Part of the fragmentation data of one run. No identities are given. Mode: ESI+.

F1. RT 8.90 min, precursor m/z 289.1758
m/z (Th):
88.0698; 105.9772; 107.1135; 149.0096; 151.0887; 162.9647; 167.0087; 227.2456; 228.1413; 229.1176; 231.1284; 233.1070; 243.2116; 245.1898; 247.1351; 261.2231; 271.1281; 272.1682
I(rel):
79; 337; 91; 160; 52; 54; 110; 181; 44; 132; 74; 79; 168; 72; 52; 164; 999; 51

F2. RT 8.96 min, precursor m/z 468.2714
m/z (Th):
171.1668; 309.0552; 310.1060; 349.3142; 353.6839; 365.0191; 383.2338; 387.1434; 394.4166; 408.3749; 409.4123; 410.3093; 411.5015; 433.4000; 436.3796; 450.0885; 451.3862; 459.4856
I(rel):
135; 135; 128; 137; 165; 272; 150; 200; 138; 491; 251; 533; 267; 199; 137; 999; 937; 345

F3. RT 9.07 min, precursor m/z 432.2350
m/z (Th):
208.8837; 261.1680; 313.2295; 319.0116; 320.8899; 321.6720; 322.9297; 344.1569; 346.8803; 371.0558; 373.6625; 374.3885; 379.1982; 390.1944; 397.2843; 400.2334; 414.4610; 415.2318
I(rel):
31; 50; 32; 53; 187; 32; 102; 58; 56; 46; 52; 56; 37; 48; 44; 43; 208; 999

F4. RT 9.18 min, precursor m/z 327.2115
m/z (Th):
98.9836; 105.0329; 133.0850; 149.0591; 164.9200; 174.9915; 177.0535; 177.0882; 179.1032; 193.1190; 195.1338; 205.0852; 207.1158; 239.1606; 249.0895; 281.1715; 309.1474; 327.2127
I(rel):
179; 255; 22; 505; 46; 84; 32; 56; 935; 116; 22; 999; 38; 329; 22; 33; 294; 780

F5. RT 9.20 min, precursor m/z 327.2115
m/z (Th):
105.0393; 148.9973; 175.0503; 179.1061; 193.1295; 197.1176; 205.0810; 207.1161; 223.2591; 237.2232; 239.1694; 251.0058; 253.0079; 267.1839; 268.7849; 283.2628; 309.2171; 310.3652
I(rel):
83; 311; 21; 308; 27; 22; 999; 73; 40; 30; 457; 288; 41; 61; 22; 89; 432; 20

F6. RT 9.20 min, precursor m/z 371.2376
m/z (Th):
116.9674; 128.9528; 129.0549; 149.0595; 159.0141; 163.0721; 177.0876; 179.1027; 181.0238; 195.0353; 223.1294; 267.1549; 268.2626; 268.9485; 310.9956; 327.2141; 329.0067; 353.0436
I(rel):
120; 39; 21; 27; 30; 394; 162; 59; 17; 999; 441; 125; 51; 72; 94; 63; 112; 38

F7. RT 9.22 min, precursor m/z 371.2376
m/z (Th):
129.1151; 177.1408; 195.0263; 223.1403; 239.2776; 241.1475; 255.1689; 259.2934; 267.1923; 289.1836; 309.1493; 311.2546; 326.0238; 327.2174; 328.9769; 353.2148; 354.3668; 355.1533
I(rel):
111; 99; 129; 619; 89; 127; 159; 220; 999; 95; 77; 253; 88; 854; 456; 540; 171; 283

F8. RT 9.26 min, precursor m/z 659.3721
m/z (Th):
235.1873; 265.2911; 297.0711; 321.3471; 391.9947; 473.3860; 520.4572; 547.5831; 573.4940; 574.5173; 575.2413; 600.3495; 601.3828; 612.4777; 614.8852; 616.1131; 641.5569; 642.5810
I(rel):
325; 315; 205; 298; 224; 193; 310; 999; 202; 280; 423; 163; 235; 488; 204; 544; 824; 963

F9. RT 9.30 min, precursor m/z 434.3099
m/z (Th):
107.0855; 107.0898; 108.9251; 121.1150; 128.9526; 163.8187; 277.7933; 299.8756; 299.8854; 350.2424; 375.3510; 376.2586; 416.2905; 434.3137
I(rel):
110; 94; 128; 128; 257; 121; 118; 114; 112; 368; 138; 999; 294; 380

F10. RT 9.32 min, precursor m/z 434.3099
m/z (Th):
319.9799; 321.0148; 322.9804; 324.9876; 330.7006; 333.2286; 349.0652; 349.9502; 353.2385; 371.2918; 374.2290; 375.3506; 376.2806; 377.2637; 402.2539; 416.3289; 417.2708; 425.9835
I(rel):
61; 137; 202; 47; 46; 46; 84; 72; 45; 49; 69; 100; 619; 66; 46; 999; 287; 84

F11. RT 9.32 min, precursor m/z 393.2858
m/z (Th):
140.1064; 254.1730; 261.1450; 319.1852; 320.2214; 337.1499; 375.2630; 376.2575
I(rel):
999; 11; 13; 12; 39; 11; 21; 421

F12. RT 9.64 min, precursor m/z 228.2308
m/z (Th):
71.0863; 95.0400; 126.0386; 128.0948; 128.9879; 154.1796; 168.1442; 169.0851; 170.1745; 170.9377; 175.1270; 186.2195; 192.2042; 193.2252; 200.1823; 201.2071; 210.1818; 211.1587
I(rel):
85; 127; 75; 558; 80; 189; 269; 97; 165; 173; 116; 181; 251; 450; 234; 77; 999; 748

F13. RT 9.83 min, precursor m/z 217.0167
m/z (Th):
83.0734; 111.0910; 115.0450; 133.1171; 135.0720; 147.0819; 149.1193; 154.9979; 157.0237; 158.1017; 160.9736; 172.0650; 173.1367; 175.0345; 175.9819; 189.0729; 193.9390; 199.0560
I(rel):
64; 47; 63; 49; 187; 257; 45; 462; 857; 276; 234; 41; 843; 384; 380; 230; 44; 999

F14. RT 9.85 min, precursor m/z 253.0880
m/z (Th):
109.0910; 123.0656; 125.1507; 137.1346; 151.0662; 155.0895; 169.0425; 176.9001; 179.0733; 183.1885; 193.0836; 195.0920; 197.1673; 211.0061; 217.1238; 225.1653; 235.1852; 236.1601
I(rel):
36; 41; 54; 33; 49; 33; 49; 60; 68; 48; 117; 195; 90; 193; 229; 64; 999; 116

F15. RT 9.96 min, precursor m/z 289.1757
m/z (Th):
88.0662; 106.0488; 107.0939; 149.0202; 167.0931; 201.1305; 205.0291; 215.1727; 227.1733; 228.1653; 229.2686; 231.0862; 233.1721; 243.0852; 247.1562; 261.1035; 271.1453; 272.2029
I(rel):
157; 442; 75; 188; 84; 68; 74; 51; 167; 76; 59; 52; 120; 197; 67; 158; 999; 81

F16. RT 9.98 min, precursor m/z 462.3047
m/z (Th):
349.3622; 360.1659; 375.3186; 376.2668; 377.0970; 377.9911; 402.0195; 403.1743; 404.6826; 405.7832; 407.1645; 415.3179; 419.0763; 420.2779; 427.2531; 444.2686; 445.1330; 453.5285
I(rel):
105; 63; 87; 56; 62; 92; 54; 90; 89; 87; 46; 62; 44; 65; 75; 358; 999; 46

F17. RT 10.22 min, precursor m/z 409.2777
m/z (Th):
93.1156; 116.1085; 123.0789; 123.8569; 128.9531; 140.1067; 192.8851; 209.8692; 335.8382; 339.1256; 356.2912; 357.2828; 374.3039; 392.3163
I(rel):
273; 220; 267; 218; 523; 999; 226; 234; 227; 302; 358; 346; 921; 324

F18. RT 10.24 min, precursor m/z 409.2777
m/z (Th):
140.0443; 291.2983; 309.2948; 311.2062; 324.0878; 327.1252; 335.2644; 349.1865; 351.0814; 356.3094; 363.2031; 365.0804; 373.3098; 374.3988; 390.2958; 391.2640; 392.3471; 409.2837
I(rel):
85; 62; 97; 106; 104; 79; 76; 247; 134; 84; 133; 82; 128; 208; 60; 999; 519; 420

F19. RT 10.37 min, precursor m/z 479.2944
m/z (Th):
265.2858; 310.2935; 380.3734; 392.2815; 394.0472; 395.0333; 396.6750; 402.3807; 417.2473; 419.2457; 421.3362; 422.2826; 435.4884; 437.1272; 443.3804; 457.6968; 461.2527; 462.2932
I(rel):
57; 71; 92; 999; 66; 76; 61; 62; 84; 221; 373; 57; 89; 68; 72; 76; 836; 266

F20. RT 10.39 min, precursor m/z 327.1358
m/z (Th):
98.9836; 105.0330; 149.0593; 164.9205; 171.0437; 174.9913; 177.0543; 177.0900; 205.0853; 223.0753; 233.0356; 249.0902; 281.1152; 309.1475; 327.1346
I(rel):
50; 229; 32; 18; 21; 25; 33; 13; 999; 11; 11; 130; 18; 830; 174

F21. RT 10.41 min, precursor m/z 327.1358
m/z (Th):
104.9527; 149.0786; 175.0090; 197.1453; 205.0318; 205.8215; 207.1603; 223.1126; 249.0887; 250.9640; 253.1547; 267.0954; 281.1695; 285.0436; 309.1663; 310.3148; 327.1396
I(rel):
100; 24; 19; 11; 905; 15; 15; 38; 67; 113; 15; 19; 14; 13; 999; 15; 38

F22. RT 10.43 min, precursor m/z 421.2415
m/z (Th):
235.0839; 319.2177; 320.1819; 337.2292; 375.2692; 376.3255; 403.3029
I(rel):
19; 999; 27; 240; 79; 380; 34

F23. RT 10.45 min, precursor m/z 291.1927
m/z (Th):
109.0223; 123.0520; 149.0121; 151.0507; 169.0967; 175.0949; 190.0139; 191.1100; 207.1145; 217.0121; 231.1000; 233.2418; 234.1183; 235.1235; 249.1680; 255.1393; 273.1494; 274.1831
I(rel):
86; 115; 158; 130; 174; 98; 317; 104; 475; 129; 193; 155; 127; 303; 105; 90; 999; 143

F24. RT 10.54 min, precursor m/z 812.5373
m/z (Th):
207.9016; 341.2758; 605.6121; 606.6802; 613.5738; 627.5765; 628.6378; 714.6860; 715.6299; 725.5801; 776.8280
I(rel):
170; 17; 138; 11; 16; 999; 18; 72; 13; 159; 11

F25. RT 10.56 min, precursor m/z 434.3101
m/z (Th):
321.1487; 322.9930; 324.9330; 332.2350; 349.2534; 350.2851; 351.1790; 353.2941; 373.3542; 374.4183; 375.3273; 376.4077; 392.4204; 402.3609; 416.4328; 417.3450; 425.3462; 426.0811
I(rel):
231; 215; 192; 141; 159; 999; 110; 125; 80; 102; 102; 390; 235; 110; 765; 524; 340; 130

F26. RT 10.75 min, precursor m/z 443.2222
m/z (Th):
197.0726; 221.1391; 237.1460; 243.2602; 311.1894; 321.8749; 323.2514; 355.3053; 358.0997; 359.2904; 369.3713; 383.1959; 385.2977; 396.2778; 397.3051; 398.9257; 425.3078; 426.3474
I(rel):
174; 168; 165; 154; 235; 147; 209; 261; 141; 161; 149; 193; 396; 180; 223; 154; 999; 399

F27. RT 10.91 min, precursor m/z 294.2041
m/z (Th):
108.0151; 128.9530; 130.0682; 215.1793; 221.1154; 225.2268; 228.2459; 276.2299; 277.2155
I(rel):
187; 412; 169; 189; 356; 224; 161; 999; 644

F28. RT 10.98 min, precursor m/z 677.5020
m/z (Th):
140.0903; 362.3242; 402.3155; 426.3141; 473.4947; 474.4073; 538.4080; 539.4155; 556.5812; 564.3874; 565.4031; 572.4932; 587.5172; 630.5903; 643.5697; 645.5533; 646.5695; 659.3642
I(rel):
40; 29; 29; 52; 30; 208; 999; 50; 51; 35; 528; 207; 32; 150; 146; 130; 28; 38

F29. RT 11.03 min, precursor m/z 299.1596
m/z (Th):
98.1367; 139.0717; 149.0596; 160.1292; 164.9242; 197.1139; 208.8576; 211.0851; 215.0806; 243.1113; 245.7825; 253.1373; 253.1597; 281.1908; 281.2366; 291.9247
I(rel):
70; 95; 100; 74; 85; 182; 70; 166; 999; 165; 67; 66; 105; 87; 320; 75

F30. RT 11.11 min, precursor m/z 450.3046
m/z (Th):
233.1074; 331.2054; 334.2256; 352.3014; 364.8861; 366.0189; 373.0696; 377.3242; 390.2667; 391.3700; 392.3247; 394.1973; 409.1869; 412.0226; 414.2099; 432.2757; 433.3359; 441.4353
I(rel):
25; 26; 22; 29; 78; 64; 29; 40; 36; 73; 999; 48; 48; 32; 34; 269; 128; 31

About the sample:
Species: Homo sapiens
Mass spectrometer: LTQ Orbitrap Velos
Material: Calu-3 2B4 cells
Method: lipidomics, positive mode
Time: 0 hours
Treatment: MERS-CoV delta35 mutant infection
Data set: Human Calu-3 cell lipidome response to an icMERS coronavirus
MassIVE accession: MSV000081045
